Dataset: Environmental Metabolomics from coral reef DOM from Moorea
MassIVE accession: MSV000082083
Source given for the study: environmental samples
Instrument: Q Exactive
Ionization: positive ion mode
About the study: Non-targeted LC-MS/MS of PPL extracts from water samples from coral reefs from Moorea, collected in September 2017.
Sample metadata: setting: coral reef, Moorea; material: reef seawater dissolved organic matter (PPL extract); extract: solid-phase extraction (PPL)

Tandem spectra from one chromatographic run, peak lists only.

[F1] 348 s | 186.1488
- 81.0699 (49)
- 91.0542 (211)
- 93.0699 (229)
- 95.0856 (713)
- 100.0759 (53)
- 109.1012 (779)
- 112.1122 (58)
- 119.0855 (456)
- 124.1126 (52)
- 134.0962 (152)
- 136.1123 (93)
- 137.0961 (956)
- 154.1225 (338)
- 186.1488 (999)

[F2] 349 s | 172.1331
- 81.0700 (50)
- 83.0857 (53)
- 85.0648 (29)
- 91.0544 (32)
- 93.0698 (38)
- 95.0856 (73)
- 109.1012 (999)
- 111.0805 (37)
- 113.0595 (28)
- 119.0856 (82)
- 137.0963 (79)
- 148.9767 (37)
- 155.1066 (126)
- 172.1343 (42)

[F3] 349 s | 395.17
- 119.0860 (377)
- 173.0964 (416)
- 211.1116 (450)
- 215.1074 (425)
- 257.1188 (387)
- 271.1331 (542)
- 285.1480 (451)
- 313.1430 (511)
- 317.1384 (419)
- 331.1543 (744)
- 359.1488 (643)
- 377.1596 (999)
- 378.1556 (480)
- 395.1702 (844)

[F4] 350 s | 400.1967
- 259.1334 (273)
- 273.1490 (299)
- 287.1284 (355)
- 301.1434 (455)
- 305.1383 (360)
- 319.1542 (615)
- 329.1388 (262)
- 333.1340 (322)
- 337.1649 (480)
- 347.1494 (585)
- 347.1863 (218)
- 351.1444 (324)
- 365.1601 (999)
- 383.1721 (491)

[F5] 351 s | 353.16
- 109.0649 (482)
- 159.1168 (441)
- 171.1169 (464)
- 215.1069 (494)
- 229.1225 (720)
- 243.1382 (410)
- 247.1330 (396)
- 257.1175 (494)
- 271.1329 (580)
- 289.1433 (691)
- 307.1544 (498)
- 317.1387 (577)
- 335.1491 (914)
- 353.1586 (999)

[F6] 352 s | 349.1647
- 157.1012 (284)
- 185.0962 (268)
- 187.1118 (236)
- 229.1229 (266)
- 243.1376 (367)
- 257.1539 (317)
- 271.1327 (346)
- 285.1487 (542)
- 289.1444 (235)
- 303.1591 (409)
- 313.1428 (372)
- 331.1541 (668)
- 331.1912 (238)
- 349.1649 (999)

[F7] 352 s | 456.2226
- 329.1378 (445)
- 343.1538 (586)
- 357.1700 (552)
- 361.1271 (625)
- 361.1664 (596)
- 371.1497 (404)
- 375.1402 (720)
- 375.1827 (559)
- 385.1635 (592)
- 393.1492 (517)
- 403.1788 (919)
- 421.1465 (887)
- 421.1944 (999)
- 439.1469 (550)

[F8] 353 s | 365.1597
- 171.1171 (360)
- 241.1230 (376)
- 255.1375 (332)
- 259.1317 (282)
- 273.1488 (296)
- 283.1330 (352)
- 287.1281 (279)
- 301.1435 (583)
- 319.1546 (374)
- 329.1380 (329)
- 329.1752 (303)
- 347.1491 (594)
- 347.1868 (337)
- 365.1598 (999)

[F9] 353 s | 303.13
- 173.0967 (45)
- 197.1332 (51)
- 215.0834 (55)
- 228.0896 (46)
- 229.0972 (48)
- 229.1363 (139)
- 239.1431 (51)
- 243.1127 (262)
- 243.1382 (53)
- 257.1288 (830)
- 257.1533 (67)
- 285.1230 (999)
- 285.1490 (64)
- 303.1293 (216)

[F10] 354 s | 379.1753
- 213.1277 (262)
- 227.1076 (261)
- 241.1216 (289)
- 255.1383 (363)
- 269.1519 (278)
- 273.1487 (276)
- 287.1276 (270)
- 297.1480 (390)
- 301.1437 (284)
- 315.1588 (477)
- 333.1700 (331)
- 343.1541 (422)
- 361.1660 (625)
- 379.1765 (999)

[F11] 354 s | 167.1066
- 79.0544 (234)
- 81.0700 (371)
- 84.9598 (353)
- 91.0542 (160)
- 93.0699 (160)
- 97.1012 (220)
- 107.0855 (929)
- 109.0648 (999)
- 121.1012 (271)
- 123.0804 (104)
- 125.0961 (519)
- 131.0855 (273)
- 149.0961 (330)
- 167.1067 (719)

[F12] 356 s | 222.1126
- 105.0699 (750)
- 121.0648 (75)
- 122.0964 (69)
- 130.0651 (20)
- 148.0756 (999)
- 162.0898 (86)
- 176.1064 (28)
- 190.0868 (58)
- 204.1024 (60)
- 204.1381 (45)
- 208.0970 (102)
- 222.1112 (500)

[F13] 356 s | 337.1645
- 145.1012 (334)
- 157.1010 (300)
- 171.1166 (355)
- 185.1325 (311)
- 213.1278 (372)
- 231.1376 (339)
- 245.1538 (332)
- 259.1330 (360)
- 273.1484 (614)
- 277.1437 (291)
- 291.1591 (361)
- 301.1433 (391)
- 319.1541 (825)
- 337.1650 (999)

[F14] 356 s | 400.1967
- 259.1327 (260)
- 273.1487 (271)
- 287.1275 (260)
- 301.1432 (425)
- 305.1383 (303)
- 319.1542 (579)
- 329.1377 (272)
- 333.1327 (267)
- 337.1646 (384)
- 347.1493 (554)
- 351.1440 (313)
- 365.1219 (215)
- 365.1595 (999)
- 383.1724 (503)

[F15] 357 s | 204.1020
- 91.0542 (260)
- 98.0235 (34)
- 112.0393 (34)
- 113.0471 (203)
- 121.0648 (51)
- 126.0548 (63)
- 129.0699 (74)
- 144.0807 (186)
- 155.0493 (30)
- 159.0806 (119)
- 172.0756 (178)
- 176.1068 (62)
- 187.0752 (136)
- 204.1019 (999)

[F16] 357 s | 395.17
- 187.1113 (384)
- 211.1127 (413)
- 257.1170 (440)
- 271.1329 (501)
- 285.1483 (528)
- 289.1430 (376)
- 299.1273 (470)
- 313.1430 (600)
- 317.1377 (463)
- 331.1544 (653)
- 349.1653 (457)
- 359.1487 (583)
- 377.1599 (937)
- 395.1659 (999)

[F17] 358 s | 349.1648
- 119.0856 (214)
- 157.1012 (206)
- 171.1161 (209)
- 211.1114 (241)
- 215.1075 (219)
- 225.1265 (207)
- 243.1386 (285)
- 257.1537 (301)
- 267.1382 (232)
- 285.1489 (358)
- 303.1592 (409)
- 313.1437 (284)
- 331.1548 (493)
- 349.1654 (999)

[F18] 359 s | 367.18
- 157.1013 (444)
- 171.1170 (494)
- 215.1061 (470)
- 229.1223 (655)
- 243.1382 (608)
- 257.1529 (469)
- 261.1495 (438)
- 271.1329 (483)
- 285.1484 (594)
- 289.1431 (508)
- 303.1587 (768)
- 331.1537 (999)
- 349.1278 (450)
- 349.1645 (809)

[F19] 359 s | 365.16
- 199.1117 (255)
- 259.1330 (254)
- 273.1483 (269)
- 283.1329 (271)
- 287.1275 (294)
- 301.1430 (457)
- 301.1795 (271)
- 305.1383 (261)
- 319.1541 (392)
- 329.1376 (327)
- 329.1747 (262)
- 347.1490 (601)
- 347.1865 (318)
- 365.1584 (999)

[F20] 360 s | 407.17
- 119.0856 (272)
- 255.1373 (273)
- 269.1534 (260)
- 283.1328 (280)
- 301.1437 (261)
- 315.1590 (279)
- 325.1428 (373)
- 329.1384 (346)
- 343.1541 (477)
- 361.1635 (353)
- 371.1884 (325)
- 389.1567 (587)
- 389.2057 (305)
- 407.1690 (999)

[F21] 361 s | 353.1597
- 145.1008 (439)
- 173.0961 (429)
- 177.0914 (397)
- 205.1219 (398)
- 215.1067 (431)
- 229.1221 (626)
- 243.1389 (495)
- 271.1325 (438)
- 275.1275 (482)
- 289.1430 (739)
- 307.1541 (565)
- 317.1379 (595)
- 335.1483 (862)
- 353.1587 (999)

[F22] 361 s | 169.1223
- 81.0700 (158)
- 91.0542 (125)
- 93.0699 (999)
- 95.0492 (67)
- 95.0855 (73)
- 105.0698 (173)
- 107.0855 (155)
- 109.0648 (158)
- 109.1012 (138)
- 111.0804 (224)
- 123.0804 (66)
- 123.1168 (131)
- 133.1011 (489)
- 151.1116 (148)

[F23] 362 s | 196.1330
- 105.0698 (24)
- 107.0853 (23)
- 122.0964 (28)
- 133.0645 (24)
- 150.0913 (103)
- 150.1275 (28)
- 164.1070 (40)
- 178.1226 (999)
- 196.1331 (980)

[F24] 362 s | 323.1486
- 109.0648 (312)
- 145.1012 (279)
- 203.1063 (266)
- 217.1226 (366)
- 231.1377 (277)
- 245.1173 (271)
- 259.1328 (397)
- 265.1436 (335)
- 277.1437 (337)
- 287.1276 (268)
- 287.1635 (262)
- 305.1382 (503)
- 305.1746 (309)
- 323.1484 (999)

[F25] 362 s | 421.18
- 109.0649 (412)
- 119.0858 (397)
- 145.1012 (405)
- 157.1012 (427)
- 297.1487 (475)
- 311.1640 (401)
- 325.1421 (456)
- 329.1750 (499)
- 339.1586 (661)
- 343.1559 (409)
- 357.1693 (999)
- 375.1812 (409)
- 385.1633 (524)
- 403.1761 (924)

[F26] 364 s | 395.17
- 215.1059 (317)
- 243.1381 (478)
- 257.1171 (351)
- 271.1326 (397)
- 285.1482 (473)
- 299.1279 (497)
- 313.1429 (475)
- 317.1386 (351)
- 331.1539 (719)
- 349.1643 (323)
- 359.1469 (489)
- 359.1863 (318)
- 377.1575 (817)
- 395.1675 (999)

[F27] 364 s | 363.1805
- 157.1017 (313)
- 171.1169 (370)
- 257.1541 (303)
- 271.1343 (302)
- 285.1487 (312)
- 299.1641 (485)
- 303.1614 (337)
- 317.1378 (353)
- 317.1750 (368)
- 327.1594 (448)
- 331.1273 (416)
- 345.1340 (357)
- 345.1699 (730)
- 363.1807 (999)

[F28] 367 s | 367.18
- 159.1168 (507)
- 215.1074 (532)
- 229.1225 (532)
- 243.1381 (689)
- 257.1541 (593)
- 261.1485 (499)
- 271.1329 (583)
- 285.1485 (759)
- 289.1433 (611)
- 303.1588 (953)
- 321.1699 (540)
- 331.1537 (919)
- 349.1646 (999)
- 350.1651 (546)

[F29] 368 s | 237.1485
- 93.0699 (43)
- 109.0648 (47)
- 119.0855 (40)
- 121.0647 (53)
- 131.0856 (47)
- 135.0804 (53)
- 137.0598 (52)
- 159.1169 (264)
- 163.0754 (103)
- 173.1329 (37)
- 177.1272 (102)
- 181.0859 (144)
- 219.1379 (106)
- 237.1486 (999)

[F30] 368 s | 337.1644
- 159.1168 (338)
- 171.1167 (370)
- 185.1325 (366)
- 213.1274 (345)
- 217.1224 (356)
- 231.1386 (365)
- 245.1537 (346)
- 259.1331 (437)
- 273.1488 (560)
- 277.1171 (632)
- 291.1588 (499)
- 301.1435 (437)
- 319.1547 (694)
- 337.1644 (999)

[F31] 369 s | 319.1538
- 119.0858 (230)
- 135.0440 (321)
- 145.1013 (238)
- 157.1009 (241)
- 171.1164 (221)
- 185.1326 (251)
- 199.1120 (271)
- 213.1279 (230)
- 255.1376 (358)
- 273.1485 (437)
- 287.1389 (213)
- 301.1436 (489)
- 301.1803 (233)
- 319.1547 (999)

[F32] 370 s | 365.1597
- 157.1015 (305)
- 171.1169 (366)
- 241.1225 (326)
- 255.1383 (326)
- 259.1321 (315)
- 287.1282 (323)
- 301.1437 (608)
- 301.1793 (331)
- 319.1541 (508)
- 329.1383 (388)
- 329.1752 (453)
- 347.1489 (556)
- 347.1862 (394)
- 365.1591 (999)

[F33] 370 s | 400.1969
- 204.1747 (999)
- 259.1334 (176)
- 273.1480 (199)
- 287.1273 (213)
- 301.1433 (254)
- 305.1379 (304)
- 319.1534 (392)
- 333.1328 (228)
- 337.1644 (347)
- 347.1487 (401)
- 347.1858 (182)
- 351.1439 (288)
- 365.1591 (772)
- 383.1709 (308)

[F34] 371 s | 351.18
- 159.1170 (395)
- 171.1169 (424)
- 173.0961 (422)
- 241.1223 (410)
- 269.1540 (490)
- 273.1465 (392)
- 287.1289 (479)
- 287.1644 (681)
- 305.1384 (402)
- 315.1592 (595)
- 319.1644 (654)
- 333.1333 (644)
- 333.1701 (798)
- 351.1808 (999)

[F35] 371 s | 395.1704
- 157.1016 (207)
- 159.0805 (186)
- 159.1167 (212)
- 171.1165 (196)
- 271.1324 (269)
- 285.1482 (209)
- 299.1270 (188)
- 313.1427 (235)
- 317.1385 (244)
- 331.1539 (313)
- 359.1476 (302)
- 377.1561 (412)
- 377.2055 (199)
- 395.1685 (999)

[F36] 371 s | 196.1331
- 105.0700 (25)
- 107.0856 (24)
- 122.0966 (24)
- 133.0648 (23)
- 136.0757 (21)
- 150.0914 (101)
- 150.1277 (30)
- 152.1070 (21)
- 164.1070 (26)
- 178.1227 (999)
- 196.1332 (772)

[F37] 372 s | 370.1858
- 229.1216 (279)
- 243.1387 (233)
- 257.1170 (235)
- 271.1329 (226)
- 275.1276 (303)
- 289.1429 (502)
- 293.1379 (290)
- 307.1537 (567)
- 317.1380 (484)
- 317.1747 (261)
- 321.1330 (324)
- 335.1483 (999)
- 335.1854 (342)
- 353.1593 (754)

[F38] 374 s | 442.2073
- 125.0597 (598)
- 129.0907 (504)
- 157.0861 (781)
- 159.0654 (476)
- 301.1425 (476)
- 343.1539 (561)
- 347.1491 (618)
- 361.1646 (815)
- 365.1589 (454)
- 379.1777 (513)
- 389.1562 (774)
- 393.1553 (497)
- 407.1693 (999)
- 425.1813 (443)

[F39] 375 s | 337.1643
- 145.1010 (344)
- 157.1015 (353)
- 171.1167 (414)
- 173.0961 (336)
- 185.1326 (333)
- 217.1222 (357)
- 231.1375 (429)
- 255.1379 (445)
- 259.1313 (453)
- 273.1485 (653)
- 291.1588 (500)
- 301.1431 (634)
- 319.1543 (724)
- 337.1641 (999)

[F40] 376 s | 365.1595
- 171.1166 (348)
- 185.1321 (324)
- 213.1270 (335)
- 241.1222 (336)
- 255.1374 (400)
- 273.1484 (324)
- 287.1278 (366)
- 301.1436 (577)
- 319.1546 (405)
- 329.1372 (370)
- 329.1754 (431)
- 347.1489 (588)
- 347.1860 (442)
- 365.1582 (999)

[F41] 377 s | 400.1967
- 259.1328 (280)
- 277.1432 (235)
- 287.1277 (316)
- 294.1118 (345)
- 301.1433 (326)
- 305.1383 (399)
- 319.1539 (603)
- 323.1494 (282)
- 333.1324 (311)
- 337.1644 (509)
- 347.1490 (550)
- 351.1439 (474)
- 365.1594 (999)
- 383.1707 (490)

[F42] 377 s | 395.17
- 95.0489 (357)
- 123.0799 (311)
- 173.0958 (350)
- 215.1081 (336)
- 257.1541 (337)
- 271.1321 (314)
- 285.1484 (415)
- 313.1429 (416)
- 317.1385 (428)
- 331.1535 (482)
- 349.1653 (319)
- 359.1485 (459)
- 377.1572 (639)
- 395.1681 (999)

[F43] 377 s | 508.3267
- 81.0337 (21)
- 81.0702 (30)
- 93.0701 (32)
- 95.0855 (20)
- 107.0856 (18)
- 109.0648 (27)
- 110.0965 (565)
- 135.0805 (17)
- 151.0755 (18)
- 416.3148 (49)
- 434.3264 (114)
- 472.3057 (143)
- 490.3160 (550)
- 508.3273 (999)

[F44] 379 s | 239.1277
- 85.0285 (772)
- 95.0855 (393)
- 97.0648 (352)
- 107.0856 (468)
- 125.0961 (999)
- 137.0961 (757)
- 139.0754 (364)
- 153.0911 (286)
- 161.0961 (416)
- 163.0753 (337)
- 179.1067 (731)
- 203.1066 (316)
- 221.1174 (731)
- 239.1279 (697)

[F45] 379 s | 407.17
- 119.0855 (151)
- 157.1007 (164)
- 171.1168 (153)
- 255.1382 (162)
- 283.1333 (159)
- 297.1479 (174)
- 301.1436 (154)
- 325.1431 (179)
- 329.1386 (209)
- 343.1540 (203)
- 371.1869 (188)
- 389.1532 (296)
- 389.2030 (214)
- 407.1678 (999)

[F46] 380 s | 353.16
- 123.0809 (667)
- 145.1012 (611)
- 173.0966 (526)
- 187.1114 (556)
- 215.1068 (698)
- 229.1221 (701)
- 243.1377 (670)
- 257.1175 (607)
- 289.1436 (717)
- 307.1540 (634)
- 317.1386 (627)
- 335.1490 (999)
- 335.1849 (708)
- 353.1581 (993)

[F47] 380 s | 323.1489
- 107.0854 (442)
- 157.1013 (405)
- 203.1070 (522)
- 217.1228 (505)
- 231.1376 (514)
- 245.1175 (619)
- 259.1335 (615)
- 259.1692 (448)
- 277.1436 (582)
- 287.1277 (486)
- 287.1639 (505)
- 305.1383 (874)
- 305.1747 (698)
- 323.1481 (999)

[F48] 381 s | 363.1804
- 157.1014 (227)
- 171.1163 (247)
- 211.1120 (210)
- 213.1281 (207)
- 215.1072 (210)
- 257.1170 (221)
- 281.1528 (225)
- 285.1483 (255)
- 299.1641 (448)
- 317.1752 (301)
- 327.1588 (308)
- 345.1316 (246)
- 345.1701 (519)
- 363.1803 (999)

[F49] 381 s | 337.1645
- 145.1010 (249)
- 171.1167 (264)
- 185.1327 (268)
- 199.1119 (260)
- 213.1269 (258)
- 231.1380 (308)
- 245.1531 (299)
- 259.1324 (371)
- 273.1485 (453)
- 277.1443 (261)
- 291.1589 (281)
- 301.1433 (334)
- 319.1541 (712)
- 337.1639 (999)

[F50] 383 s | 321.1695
- 133.1012 (182)
- 173.0962 (189)
- 187.1118 (192)
- 215.1431 (193)
- 243.1380 (237)
- 257.1161 (180)
- 257.1533 (306)
- 261.1485 (640)
- 275.1281 (183)
- 275.1644 (282)
- 285.1485 (326)
- 303.1229 (198)
- 303.1592 (581)
- 321.1697 (999)

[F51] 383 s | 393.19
- 107.0857 (287)
- 171.1169 (314)
- 227.1069 (320)
- 255.1383 (325)
- 269.1171 (310)
- 269.1537 (289)
- 283.1688 (284)
- 315.1216 (280)
- 329.1408 (353)
- 329.1760 (428)
- 357.1696 (477)
- 375.1438 (411)
- 375.1838 (617)
- 393.1912 (999)

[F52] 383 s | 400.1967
- 259.1329 (307)
- 273.1486 (222)
- 287.1277 (331)
- 301.1434 (300)
- 305.1375 (372)
- 319.1538 (465)
- 333.1328 (332)
- 337.1642 (485)
- 347.1485 (519)
- 347.1862 (327)
- 351.1437 (436)
- 365.1590 (999)
- 365.1965 (254)
- 383.1705 (464)

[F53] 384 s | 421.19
- 107.0856 (231)
- 119.0855 (180)
- 123.0805 (164)
- 145.1011 (196)
- 157.1010 (208)
- 297.1487 (211)
- 311.1637 (200)
- 339.1593 (207)
- 343.1544 (197)
- 357.1693 (234)
- 385.1619 (215)
- 389.1593 (164)
- 403.1747 (313)
- 421.1895 (999)

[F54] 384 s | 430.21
- 303.1221 (584)
- 307.1540 (556)
- 317.1383 (840)
- 331.1540 (576)
- 335.1489 (984)
- 349.1263 (533)
- 349.1660 (811)
- 353.1605 (540)
- 363.1443 (914)
- 367.1790 (559)
- 377.1575 (881)
- 381.1541 (774)
- 395.1725 (999)
- 413.1796 (586)

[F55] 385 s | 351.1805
- 119.0856 (427)
- 145.1013 (412)
- 157.1012 (468)
- 159.1169 (399)
- 171.1166 (394)
- 203.1068 (415)
- 259.1326 (408)
- 273.1486 (546)
- 287.1641 (706)
- 305.1383 (403)
- 315.1589 (603)
- 333.1322 (518)
- 333.1700 (950)
- 351.1808 (999)

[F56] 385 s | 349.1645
- 157.1013 (218)
- 171.1171 (238)
- 183.1164 (191)
- 201.1274 (206)
- 239.1435 (198)
- 243.1376 (298)
- 257.1534 (253)
- 271.1329 (244)
- 285.1487 (426)
- 303.1589 (346)
- 313.1428 (312)
- 331.1539 (473)
- 331.1900 (205)
- 349.1644 (999)

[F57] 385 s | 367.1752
- 107.0856 (445)
- 109.0648 (430)
- 119.0853 (498)
- 201.1277 (420)
- 229.1229 (474)
- 243.1384 (632)
- 257.1541 (492)
- 271.1332 (576)
- 285.1485 (564)
- 289.1433 (624)
- 303.1591 (754)
- 321.1700 (480)
- 331.1533 (688)
- 349.1647 (999)

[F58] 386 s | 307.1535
- 109.0650 (218)
- 159.1170 (255)
- 173.0962 (216)
- 187.1121 (268)
- 201.1276 (295)
- 215.1068 (225)
- 229.1226 (357)
- 243.1380 (361)
- 247.1319 (217)
- 261.1490 (296)
- 271.1328 (271)
- 289.1436 (634)
- 289.1800 (337)
- 307.1539 (999)

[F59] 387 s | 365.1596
- 171.1171 (267)
- 213.1277 (231)
- 241.1225 (264)
- 255.1384 (279)
- 259.1331 (239)
- 283.1685 (260)
- 287.1276 (285)
- 301.1429 (459)
- 319.1541 (273)
- 329.1380 (305)
- 329.1749 (360)
- 347.1477 (397)
- 347.1858 (417)
- 365.1579 (999)

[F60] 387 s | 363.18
- 145.1011 (249)
- 157.1011 (312)
- 171.1167 (266)
- 257.1163 (264)
- 257.1532 (280)
- 271.1335 (251)
- 271.1678 (241)
- 285.1484 (326)
- 299.1643 (477)
- 317.1758 (300)
- 327.1591 (425)
- 345.1702 (722)
- 346.2029 (272)
- 363.1804 (999)

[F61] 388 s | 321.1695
- 107.0857 (257)
- 145.1012 (321)
- 171.1169 (237)
- 173.0959 (236)
- 187.1113 (264)
- 215.1430 (242)
- 243.1375 (299)
- 257.1534 (461)
- 261.1474 (240)
- 275.1641 (368)
- 285.1491 (295)
- 303.1226 (272)
- 303.1591 (552)
- 321.1694 (999)

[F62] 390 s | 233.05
- 105.0703 (14)
- 131.0855 (16)
- 145.1013 (31)
- 159.0808 (15)
- 159.1170 (29)
- 173.0959 (25)
- 173.1322 (15)
- 187.1119 (27)
- 187.1481 (16)
- 215.0368 (23)
- 215.1061 (18)
- 216.0451 (651)
- 233.0477 (999)

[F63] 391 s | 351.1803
- 107.0854 (399)
- 145.1014 (426)
- 157.1012 (483)
- 159.1167 (450)
- 173.0960 (429)
- 259.1321 (408)
- 273.1464 (393)
- 287.1644 (708)
- 305.1385 (403)
- 305.1744 (467)
- 315.1585 (703)
- 333.1328 (528)
- 333.1697 (979)
- 351.1799 (999)

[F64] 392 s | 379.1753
- 145.1014 (244)
- 157.1014 (247)
- 213.1277 (246)
- 227.1432 (282)
- 241.1219 (245)
- 255.1382 (326)
- 269.1537 (246)
- 297.1479 (257)
- 301.1437 (398)
- 315.1591 (475)
- 333.1701 (352)
- 343.1542 (443)
- 361.1647 (539)
- 379.1745 (999)

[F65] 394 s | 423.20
- 107.0857 (637)
- 133.1014 (446)
- 161.0965 (418)
- 173.0965 (441)
- 225.1279 (504)
- 299.1639 (428)
- 327.1596 (478)
- 341.1754 (586)
- 345.1694 (452)
- 359.1865 (622)
- 387.1802 (452)
- 391.1389 (440)
- 405.1942 (554)
- 423.2062 (999)

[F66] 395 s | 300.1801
- 85.0285 (252)
- 107.0854 (80)
- 113.0596 (100)
- 125.0961 (52)
- 181.0859 (200)
- 181.1221 (83)
- 205.1221 (63)
- 207.1015 (80)
- 223.1329 (353)
- 225.1121 (229)
- 241.1433 (74)
- 247.1327 (75)
- 265.1432 (410)
- 283.1536 (999)

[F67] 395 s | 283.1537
- 107.0855 (144)
- 111.0803 (87)
- 113.0598 (85)
- 119.0855 (80)
- 125.0961 (999)
- 139.0752 (142)
- 145.1012 (81)
- 163.1119 (83)
- 181.0860 (196)
- 205.1225 (129)
- 219.1377 (82)
- 223.1323 (174)
- 265.1435 (153)
- 283.1515 (100)

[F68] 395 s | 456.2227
- 107.0859 (402)
- 109.0651 (379)
- 315.1598 (490)
- 329.1389 (402)
- 343.1560 (443)
- 357.1699 (419)
- 361.1665 (555)
- 375.1820 (637)
- 379.1765 (403)
- 389.1614 (540)
- 403.1734 (905)
- 407.1749 (684)
- 421.1884 (999)
- 439.1995 (407)

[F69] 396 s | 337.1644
- 145.1013 (349)
- 159.1169 (375)
- 171.1172 (352)
- 175.1117 (387)
- 203.1068 (351)
- 231.1380 (343)
- 245.1535 (374)
- 259.1327 (424)
- 273.1484 (588)
- 277.1068 (343)
- 291.1588 (387)
- 301.1427 (389)
- 319.1537 (773)
- 337.1637 (999)

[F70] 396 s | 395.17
- 95.0855 (339)
- 109.0652 (361)
- 119.0855 (347)
- 145.1014 (349)
- 157.1014 (344)
- 211.1127 (326)
- 229.1223 (350)
- 257.1184 (341)
- 299.1279 (383)
- 317.1387 (363)
- 331.1540 (523)
- 359.1866 (360)
- 377.1530 (419)
- 395.1644 (999)

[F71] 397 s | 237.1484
- 93.0699 (32)
- 109.0648 (37)
- 121.0648 (44)
- 131.0855 (38)
- 133.1012 (29)
- 135.0804 (44)
- 137.0598 (48)
- 139.0753 (30)
- 159.1169 (236)
- 163.0753 (76)
- 177.1272 (76)
- 181.0859 (140)
- 219.1380 (93)
- 237.1485 (999)

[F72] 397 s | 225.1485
- 95.0856 (44)
- 105.0700 (53)
- 107.0857 (50)
- 109.1012 (68)
- 119.0857 (54)
- 121.1012 (999)
- 123.0804 (51)
- 149.0963 (73)
- 151.0755 (39)
- 161.1325 (123)
- 165.0911 (51)
- 179.1430 (90)
- 207.1380 (384)
- 225.1483 (207)

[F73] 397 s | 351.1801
- 159.1171 (469)
- 171.1171 (456)
- 185.1326 (481)
- 203.1068 (455)
- 245.1534 (436)
- 269.1537 (470)
- 273.1487 (490)
- 287.1642 (844)
- 305.1380 (455)
- 305.1748 (474)
- 315.1584 (814)
- 333.1354 (524)
- 333.1696 (952)
- 351.1802 (999)

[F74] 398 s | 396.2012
- 255.1381 (214)
- 269.1530 (208)
- 283.1327 (224)
- 297.1486 (252)
- 301.1438 (313)
- 315.1588 (496)
- 319.1532 (246)
- 333.1697 (425)
- 343.1540 (482)
- 347.1497 (432)
- 361.1646 (999)
- 361.2023 (223)
- 379.1758 (970)
- 396.2054 (345)

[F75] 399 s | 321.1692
- 133.1011 (255)
- 143.0856 (535)
- 145.1012 (254)
- 157.1013 (262)
- 161.0960 (678)
- 171.1171 (252)
- 201.1275 (246)
- 215.1428 (256)
- 243.1375 (301)
- 257.1534 (452)
- 275.1642 (315)
- 285.1487 (355)
- 303.1590 (742)
- 321.1696 (999)

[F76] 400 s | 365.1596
- 107.0855 (291)
- 123.0806 (284)
- 145.1012 (289)
- 217.1223 (287)
- 273.1483 (300)
- 287.1279 (303)
- 301.1435 (383)
- 301.1794 (433)
- 305.1383 (378)
- 319.1540 (358)
- 329.1750 (401)
- 347.1482 (452)
- 347.1859 (603)
- 365.1582 (999)

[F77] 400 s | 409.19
- 107.0856 (352)
- 109.0647 (362)
- 157.1013 (307)
- 173.0963 (312)
- 243.1372 (370)
- 285.1488 (342)
- 313.1433 (407)
- 327.1589 (428)
- 331.1541 (409)
- 345.1694 (446)
- 373.1639 (470)
- 391.1725 (665)
- 392.1741 (332)
- 409.1866 (999)

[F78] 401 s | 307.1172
- 119.0855 (68)
- 145.1012 (78)
- 151.0755 (82)
- 191.0701 (89)
- 201.1274 (67)
- 217.0497 (999)
- 229.1222 (106)
- 243.1380 (98)
- 247.1322 (95)
- 261.1481 (87)
- 289.1066 (439)
- 289.1428 (128)
- 289.1788 (82)
- 307.1164 (260)

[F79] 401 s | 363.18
- 109.0650 (195)
- 157.1013 (225)
- 171.1171 (245)
- 215.1073 (208)
- 257.1530 (263)
- 281.1538 (220)
- 285.1485 (233)
- 299.1639 (389)
- 317.1378 (196)
- 317.1750 (359)
- 327.1593 (360)
- 345.1320 (203)
- 345.1699 (654)
- 363.1796 (999)

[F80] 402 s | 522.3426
- 93.0700 (70)
- 95.0495 (61)
- 107.0857 (80)
- 109.0649 (57)
- 110.0965 (532)
- 119.0857 (33)
- 441.1850 (32)
- 447.3486 (62)
- 448.3439 (110)
- 486.3218 (123)
- 487.1924 (61)
- 504.3315 (395)
- 505.2025 (68)
- 522.3436 (999)

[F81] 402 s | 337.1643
- 145.1011 (421)
- 157.1012 (391)
- 159.1169 (378)
- 171.1168 (406)
- 185.1324 (437)
- 199.1121 (368)
- 231.1377 (431)
- 245.1537 (377)
- 259.1324 (454)
- 273.1484 (605)
- 291.1595 (556)
- 301.1430 (447)
- 319.1536 (868)
- 337.1638 (999)

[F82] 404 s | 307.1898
- 83.0493 (805)
- 107.0855 (593)
- 109.0648 (639)
- 145.1013 (764)
- 151.0755 (999)
- 151.1117 (785)
- 159.1171 (528)
- 187.1116 (711)
- 243.1380 (680)
- 261.1482 (698)
- 271.1690 (556)
- 289.1434 (676)
- 289.1795 (786)
- 307.1894 (925)

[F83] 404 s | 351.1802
- 157.1012 (431)
- 159.1170 (476)
- 171.1170 (432)
- 203.1069 (393)
- 245.1171 (383)
- 255.1381 (426)
- 269.1538 (454)
- 273.1138 (397)
- 273.1466 (512)
- 287.1640 (736)
- 305.1745 (446)
- 315.1588 (742)
- 333.1696 (954)
- 351.1794 (999)

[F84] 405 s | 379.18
- 105.0701 (338)
- 145.1012 (294)
- 157.1011 (444)
- 213.1274 (315)
- 241.1226 (310)
- 255.1382 (307)
- 269.1537 (313)
- 297.1485 (351)
- 301.1433 (398)
- 315.1585 (520)
- 333.1696 (325)
- 343.1544 (477)
- 361.1648 (622)
- 379.1743 (999)

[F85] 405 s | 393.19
- 79.0544 (616)
- 91.0542 (626)
- 93.0699 (493)
- 105.0699 (619)
- 119.0857 (552)
- 131.0853 (697)
- 145.1012 (590)
- 157.1014 (481)
- 255.1377 (482)
- 311.1640 (602)
- 315.1592 (645)
- 329.1749 (717)
- 357.1697 (554)
- 375.1819 (999)

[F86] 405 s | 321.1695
- 109.0650 (185)
- 145.1011 (183)
- 157.1013 (200)
- 159.1169 (208)
- 215.1071 (185)
- 215.1430 (184)
- 229.1222 (192)
- 243.1384 (213)
- 257.1532 (268)
- 261.1479 (180)
- 275.1641 (272)
- 285.1486 (258)
- 303.1591 (532)
- 321.1693 (999)

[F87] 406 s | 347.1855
- 173.1327 (444)
- 187.1122 (272)
- 199.1117 (270)
- 201.1275 (559)
- 229.1224 (421)
- 241.1586 (355)
- 269.1537 (443)
- 283.1691 (435)
- 287.1642 (371)
- 301.1436 (286)
- 301.1795 (408)
- 311.1644 (481)
- 329.1750 (812)
- 347.1862 (999)

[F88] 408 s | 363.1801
- 119.0851 (192)
- 157.1012 (210)
- 225.1284 (194)
- 257.1537 (191)
- 271.1684 (194)
- 281.1536 (197)
- 285.1483 (231)
- 299.1638 (372)
- 303.1595 (197)
- 317.1751 (309)
- 327.1591 (281)
- 345.1699 (596)
- 346.1730 (275)
- 363.1804 (999)

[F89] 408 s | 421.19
- 107.0855 (144)
- 109.0649 (129)
- 119.0857 (123)
- 135.0806 (134)
- 145.1017 (137)
- 171.1174 (122)
- 269.1537 (133)
- 297.1487 (134)
- 315.1595 (133)
- 343.1554 (214)
- 357.1695 (201)
- 385.1585 (162)
- 403.1694 (198)
- 421.1849 (999)

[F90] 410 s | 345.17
- 107.0854 (110)
- 109.0649 (94)
- 145.1014 (95)
- 157.1012 (82)
- 173.0964 (87)
- 183.1165 (100)
- 225.1277 (96)
- 239.1438 (128)
- 267.1377 (82)
- 281.1530 (96)
- 285.1482 (207)
- 299.1641 (201)
- 327.1594 (528)
- 345.1694 (999)

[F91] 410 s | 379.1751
- 107.0857 (290)
- 119.0857 (281)
- 171.1170 (267)
- 241.1225 (321)
- 283.1333 (319)
- 297.1477 (285)
- 301.1437 (307)
- 315.1591 (492)
- 319.1543 (304)
- 333.1694 (317)
- 343.1535 (360)
- 361.1646 (615)
- 362.1649 (318)
- 379.1743 (999)
